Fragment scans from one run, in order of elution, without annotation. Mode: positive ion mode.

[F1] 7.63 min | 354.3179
96.9889 : 21%
99.0416 : 19%
103.0782 : 24%
117.0769 : 27%
120.9452 : 27%
131.0856 : 37%
145.1022 : 23%
147.0831 : 62%
161.0971 : 29%
176.0742 : 26%
211.0409 : 17%
213.1369 : 22%
240.0908 : 27%
242.0600 : 23%
250.0267 : 19%
265.2419 : 23%
273.2300 : 25%
293.9485 : 21%
309.2270 : 19%
314.2214 : 29%
324.0511 : 17%
324.8138 : 22%
331.2966 : 100%
332.3065 : 40%
333.2696 : 18%
333.3022 : 20%
335.6727 : 19%
354.3195 : 94%

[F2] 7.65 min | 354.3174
77.0062 : 46%
101.0418 : 55%
103.0560 : 42%
117.0743 : 57%
135.1174 : 47%
146.1048 : 45%
171.0356 : 54%
172.1006 : 34%
209.1736 : 47%
230.1300 : 36%
239.0968 : 45%
251.0115 : 39%
259.8242 : 38%
300.9735 : 33%
308.9054 : 48%
311.0018 : 48%
311.1666 : 31%
314.2990 : 36%
315.0218 : 43%
316.7672 : 41%
317.7196 : 23%
318.1840 : 24%
331.2584 : 11%
331.3033 : 100%
332.3049 : 28%
332.7362 : 30%
332.7870 : 14%
350.2801 : 39%

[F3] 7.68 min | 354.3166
77.0411 : 30%
97.1006 : 48%
114.0739 : 38%
117.0765 : 38%
138.1054 : 39%
172.0146 : 29%
183.1581 : 40%
184.8894 : 26%
196.8652 : 42%
213.1457 : 28%
245.0725 : 37%
293.1653 : 30%
295.2862 : 20%
306.8929 : 34%
307.1925 : 36%
312.2653 : 13%
313.2849 : 39%
314.2990 : 29%
315.3043 : 26%
319.2169 : 36%
331.1718 : 44%
331.3016 : 100%
332.2181 : 13%
332.3050 : 30%
333.3096 : 45%
349.3025 : 32%
354.3177 : 28%

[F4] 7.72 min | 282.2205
85.1022 : 4%
101.0590 : 5%
125.1458 : 6%
134.0957 : 5%
135.1105 : 4%
148.1060 : 4%
170.0922 : 4%
172.9754 : 1%
175.1417 : 2%
177.1813 : 1%
185.1571 : 3%
189.1821 : 3%
195.1758 : 4%
201.0769 : 4%
205.1168 : 4%
210.1275 : 13%
211.1305 : 7%
222.1102 : 4%
223.1365 : 7%
224.1413 : 4%
240.1001 : 4%
240.2295 : 1%
264.1198 : 3%
265.2517 : 5%
282.2225 : 100%

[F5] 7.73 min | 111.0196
109.0144 : 100%

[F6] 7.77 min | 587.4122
134.1072 : 4%
160.0819 : 5%
202.0901 : 3%
221.2192 : 4%
243.1530 : 4%
249.0720 : 4%
284.2662 : 5%
307.2133 : 3%
322.3392 : 4%
331.2156 : 5%
350.2058 : 4%
352.2175 : 4%
367.2645 : 5%
367.8934 : 3%
383.3031 : 4%
389.3790 : 4%
401.1284 : 3%
417.2041 : 4%
449.3964 : 3%
519.2469 : 5%
529.2798 : 3%
542.4220 : 4%
546.2808 : 4%
569.5341 : 8%
580.3659 : 3%
584.3741 : 4%
584.9244 : 3%
587.4130 : 100%

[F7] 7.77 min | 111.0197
100.0154 : 100%

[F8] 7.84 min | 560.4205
85.0985 : 6%
166.0959 : 9%
177.1044 : 7%
184.0550 : 6%
185.8880 : 5%
221.1364 : 6%
254.1440 : 7%
276.1457 : 7%
285.2108 : 6%
295.2177 : 6%
301.2111 : 6%
308.1652 : 5%
373.1394 : 7%
377.2364 : 5%
429.2847 : 6%
438.7269 : 6%
460.3559 : 5%
488.5414 : 7%
506.0155 : 6%
519.2660 : 10%
549.9022 : 7%
551.3762 : 5%
551.8752 : 6%
554.0395 : 5%
555.5613 : 6%
555.7628 : 5%
558.4232 : 6%
560.4196 : 100%

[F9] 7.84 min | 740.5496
115.1144 : 11%
134.0979 : 9%
139.8583 : 11%
175.1337 : 9%
221.1394 : 11%
274.7369 : 13%
291.2214 : 12%
309.2782 : 100%
310.2797 : 39%
344.7621 : 9%
346.2365 : 9%
393.2918 : 9%
395.2654 : 12%
421.3274 : 11%
427.3372 : 14%
497.2578 : 9%
512.3358 : 9%
514.3672 : 12%
519.2637 : 9%
521.2928 : 11%
525.8415 : 10%
530.3000 : 9%
584.8810 : 11%
649.0548 : 12%
721.5312 : 10%
737.4937 : 9%
737.5423 : 9%
740.5487 : 54%

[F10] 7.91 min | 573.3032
142.9384 : 4%
186.1484 : 4%
187.0064 : 4%
195.0647 : 5%
219.9173 : 3%
251.1028 : 4%
254.1043 : 3%
339.2828 : 4%
346.2920 : 3%
367.4512 : 3%
405.2918 : 4%
449.3114 : 4%
453.3552 : 9%
454.3641 : 3%
469.3491 : 5%
486.1672 : 4%
491.3531 : 3%
493.3380 : 4%
494.1464 : 4%
494.3607 : 3%
502.8100 : 3%
527.9817 : 4%
532.1466 : 4%
539.5091 : 3%
568.4551 : 3%
570.4012 : 14%
570.4432 : 3%
573.3043 : 100%

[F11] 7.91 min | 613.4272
125.0946 : 9%
178.1218 : 7%
203.0606 : 7%
227.1632 : 8%
267.1263 : 7%
268.2972 : 7%
283.1734 : 9%
293.2128 : 8%
306.2593 : 7%
308.2280 : 7%
312.2968 : 7%
337.1056 : 8%
342.9118 : 8%
343.2211 : 9%
375.0812 : 6%
388.1992 : 8%
399.2236 : 7%
415.1318 : 7%
427.3512 : 8%
477.0018 : 7%
497.3902 : 8%
497.3963 : 14%
579.0880 : 7%
593.4506 : 7%
593.5039 : 7%
596.4860 : 9%
611.3909 : 9%
613.4279 : 100%

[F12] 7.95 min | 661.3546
82.9465 : 7%
115.0760 : 9%
123.0883 : 8%
213.9880 : 8%
223.0930 : 8%
254.1011 : 8%
265.1091 : 8%
281.0931 : 7%
329.1849 : 8%
336.1754 : 7%
341.8854 : 9%
344.9910 : 7%
362.3059 : 10%
392.2202 : 7%
471.2836 : 7%
474.3137 : 7%
541.4060 : 20%
580.7106 : 7%
616.0594 : 8%
617.2392 : 9%
620.4536 : 8%
622.4408 : 8%
628.4514 : 7%
658.4895 : 12%
658.6017 : 9%
658.7437 : 9%
659.4387 : 9%
661.3575 : 100%

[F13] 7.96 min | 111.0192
87.9423 : 40%
97.0071 : 78%
98.0067 : 77%
100.0141 : 100%
101.0078 : 40%
109.0201 : 86%

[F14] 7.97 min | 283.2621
85.1002 : 43%
95.0878 : 40%
97.1014 : 67%
109.1015 : 44%
117.1238 : 40%
121.1006 : 38%
123.1281 : 52%
135.1151 : 48%
140.1217 : 42%
149.1408 : 42%
153.1341 : 54%
154.1270 : 39%
157.1228 : 87%
163.1509 : 47%
167.1434 : 51%
177.1203 : 43%
177.1627 : 58%
195.1774 : 72%
199.1598 : 37%
200.9923 : 38%
209.1898 : 40%
232.8734 : 36%
240.1462 : 44%
247.2399 : 62%
251.9005 : 37%
259.9332 : 44%
265.2509 : 100%
266.2530 : 56%

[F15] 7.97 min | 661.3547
172.0928 : 3%
173.1121 : 4%
181.0522 : 4%
222.9909 : 3%
237.0724 : 4%
240.0784 : 4%
265.1060 : 3%
266.8826 : 4%
297.1267 : 3%
327.2366 : 4%
335.1339 : 3%
405.2918 : 4%
428.5108 : 4%
429.9605 : 4%
495.2562 : 4%
539.9386 : 4%
541.4056 : 10%
543.4132 : 7%
545.3288 : 3%
582.3982 : 3%
618.4055 : 3%
628.8602 : 4%
637.4890 : 4%
643.6018 : 4%
650.8997 : 3%
657.4354 : 4%
659.4579 : 8%
661.3546 : 100%

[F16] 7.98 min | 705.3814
89.0587 : 5%
165.0905 : 6%
169.0836 : 4%
176.0663 : 4%
225.0349 : 5%
233.2133 : 5%
237.0694 : 5%
239.0873 : 4%
244.1180 : 4%
246.8307 : 4%
285.0397 : 5%
292.1109 : 4%
388.8065 : 4%
406.2930 : 5%
415.0427 : 4%
440.1772 : 4%
468.7883 : 4%
526.5028 : 5%
585.4321 : 13%
585.5784 : 5%
586.4639 : 4%
603.4295 : 4%
604.4554 : 5%
606.9065 : 4%
688.7068 : 4%
703.1686 : 5%
703.4818 : 5%
705.3810 : 100%

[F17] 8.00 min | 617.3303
101.0658 : 17%
133.0887 : 22%
173.1531 : 19%
177.1135 : 26%
186.1158 : 21%
203.1512 : 21%
233.1737 : 26%
251.2351 : 16%
274.1902 : 15%
296.3391 : 19%
314.9300 : 17%
323.1891 : 21%
327.2149 : 15%
339.1122 : 16%
342.2457 : 24%
359.3077 : 18%
361.2736 : 18%
409.3157 : 16%
475.1539 : 19%
483.9561 : 18%
488.2997 : 17%
537.4424 : 27%
538.4421 : 27%
595.2921 : 25%
608.9208 : 15%
614.4186 : 22%
615.4158 : 23%
617.3270 : 100%

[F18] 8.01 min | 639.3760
117.0936 : 13%
133.0869 : 13%
147.1157 : 15%
157.1028 : 12%
184.8893 : 13%
187.1450 : 16%
224.1084 : 12%
268.1116 : 18%
273.1905 : 14%
282.2541 : 14%
298.2757 : 15%
308.2314 : 15%
337.1018 : 11%
346.7841 : 17%
360.9449 : 17%
381.7750 : 13%
389.2394 : 13%
441.2246 : 16%
447.2874 : 11%
462.4012 : 12%
515.4001 : 12%
559.4153 : 100%
559.6263 : 12%
560.4158 : 61%
561.4324 : 19%
562.4374 : 12%
587.1861 : 14%
639.3854 : 16%

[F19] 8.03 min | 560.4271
123.0385 : 43%
125.0989 : 58%
148.1010 : 49%
163.1547 : 40%
189.1626 : 40%
198.1500 : 33%
210.1175 : 52%
227.1925 : 35%
244.1562 : 55%
254.1104 : 63%
274.1208 : 32%
294.2345 : 38%
301.2212 : 41%
312.2156 : 36%
329.0727 : 37%
338.2302 : 72%
383.7698 : 46%
402.3377 : 70%
494.2916 : 51%
511.3323 : 39%
511.8500 : 41%
512.2993 : 55%
517.7354 : 51%
523.4686 : 37%
558.4067 : 66%
558.5024 : 49%
558.8641 : 32%
560.4252 : 100%

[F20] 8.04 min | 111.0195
88.0057 : 100%
89.0024 : 76%
91.0112 : 82%
97.0085 : 37%
100.9519 : 62%
101.0078 : 71%
101.9450 : 32%
108.9624 : 38%
109.0184 : 71%
111.0180 : 79%

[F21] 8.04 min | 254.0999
87.0571 : 9%
112.0783 : 7%
158.0785 : 11%
171.9624 : 7%
172.0967 : 91%
173.1087 : 14%
173.8418 : 4%
178.0952 : 13%
183.0396 : 12%
186.0263 : 5%
186.1113 : 15%
194.0757 : 17%
195.0798 : 10%
199.0972 : 13%
214.0898 : 14%
234.9925 : 15%
238.2522 : 5%
239.1398 : 5%
254.0965 : 100%

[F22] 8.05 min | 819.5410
147.1037 : 11%
171.1429 : 14%
283.2703 : 15%
308.2419 : 12%
312.8450 : 11%
313.2038 : 10%
316.3038 : 11%
385.2515 : 13%
403.3211 : 14%
422.3195 : 11%
424.3154 : 10%
470.2915 : 13%
497.3597 : 11%
503.1085 : 13%
506.3151 : 12%
548.3177 : 13%
564.4428 : 14%
619.3624 : 10%
691.4965 : 12%
737.5585 : 10%
749.4131 : 19%
749.5271 : 10%
750.4091 : 14%
774.3895 : 19%
816.7357 : 10%
817.6336 : 11%
817.7643 : 11%
819.5465 : 100%

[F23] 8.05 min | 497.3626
132.0113 : 26%
172.0953 : 17%
191.1448 : 19%
203.1030 : 19%
221.0743 : 20%
239.0507 : 17%
254.1033 : 16%
259.8114 : 22%
265.1512 : 19%
284.8215 : 25%
337.0982 : 17%
338.0295 : 19%
353.1620 : 21%
353.2367 : 17%
356.7649 : 20%
361.0280 : 20%
381.1111 : 21%
381.2761 : 100%
381.3246 : 19%
382.2748 : 37%
383.2991 : 17%
395.3049 : 24%
398.2906 : 25%
419.2122 : 19%
439.3213 : 45%
441.3205 : 17%
445.7920 : 24%
495.3602 : 21%

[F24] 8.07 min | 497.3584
89.0588 : 31%
121.1005 : 35%
142.1575 : 26%
145.0950 : 35%
150.1379 : 30%
158.9646 : 29%
176.0742 : 45%
187.1125 : 39%
201.1615 : 38%
228.1260 : 36%
235.8802 : 33%
268.1133 : 32%
283.6855 : 27%
362.9230 : 28%
381.2832 : 62%
382.2884 : 26%
385.2360 : 43%
423.2793 : 29%
439.3148 : 28%
441.3584 : 32%
446.8043 : 45%
451.9327 : 26%
467.1327 : 27%
495.1988 : 38%
495.4060 : 32%
495.5527 : 33%
495.7607 : 28%
497.3588 : 100%

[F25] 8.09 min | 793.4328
175.1363 : 8%
244.1365 : 6%
250.1554 : 8%
254.0947 : 6%
255.2431 : 6%
292.8792 : 7%
302.2058 : 8%
317.1139 : 6%
317.2378 : 6%
417.2607 : 6%
419.7659 : 7%
573.4470 : 6%
596.2819 : 6%
603.4048 : 6%
632.4393 : 7%
632.6243 : 6%
641.1176 : 6%
641.8275 : 6%
673.4831 : 9%
674.4969 : 12%
675.6210 : 5%
692.5008 : 6%
693.4919 : 12%
706.7521 : 6%
746.5475 : 7%
753.8872 : 7%
776.9471 : 6%
793.4357 : 100%

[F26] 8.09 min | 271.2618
85.1003 : 75%
89.0635 : 100%
95.0875 : 64%
103.0782 : 71%
109.1035 : 64%
115.9584 : 66%
125.1324 : 75%
135.1120 : 57%
153.1242 : 61%
159.1300 : 73%
174.1039 : 64%
177.1494 : 71%
212.1106 : 83%
235.0168 : 35%
247.9688 : 32%
251.2413 : 51%
253.2240 : 88%
269.1769 : 39%

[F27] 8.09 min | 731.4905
80.9490 : 8%
227.1954 : 16%
251.8088 : 14%
269.2781 : 9%
287.0501 : 9%
290.1605 : 10%
302.8074 : 12%
353.2441 : 12%
371.1528 : 10%
411.2847 : 11%
455.2263 : 9%
466.8274 : 12%
477.2621 : 11%
487.3380 : 13%
531.2972 : 15%
579.7767 : 9%
587.3979 : 9%
603.4585 : 9%
647.6576 : 8%
659.4171 : 9%
671.5040 : 9%
683.9137 : 10%
698.4005 : 9%
728.4865 : 12%
728.9563 : 9%
729.4716 : 13%
729.5808 : 9%
731.4898 : 100%

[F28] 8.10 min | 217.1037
133.9253 : 22%
135.9273 : 15%
152.9397 : 18%
158.0826 : 37%
174.9575 : 22%
189.0863 : 14%
192.9657 : 24%
217.1063 : 100%

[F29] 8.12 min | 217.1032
153.9395 : 30%
156.9956 : 20%
158.0835 : 21%
172.0979 : 29%
173.0302 : 20%
173.0825 : 28%
176.1031 : 17%
217.1052 : 100%

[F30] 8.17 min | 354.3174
99.0636 : 70%
111.1165 : 55%
113.1309 : 70%
115.0547 : 47%
123.0508 : 48%
131.0924 : 47%
147.0892 : 63%
193.0873 : 43%
213.1389 : 56%
219.1955 : 43%
224.7934 : 31%
229.8797 : 46%
237.0509 : 62%
280.2338 : 37%
286.8347 : 57%
296.2877 : 47%
308.8914 : 70%
313.2900 : 33%
314.0134 : 52%
314.2988 : 66%
331.1824 : 33%
331.3001 : 100%
332.3084 : 45%
333.2949 : 46%
334.3627 : 41%
335.8110 : 38%
350.3136 : 78%
354.3226 : 91%

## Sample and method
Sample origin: Homo sapiens
MS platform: maXis
Treatment: personal products before study
Time: week 0
Clinical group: healthy
Method: C18 positive ESI, maXis Q-TOF
Material: skin swab, Face
Data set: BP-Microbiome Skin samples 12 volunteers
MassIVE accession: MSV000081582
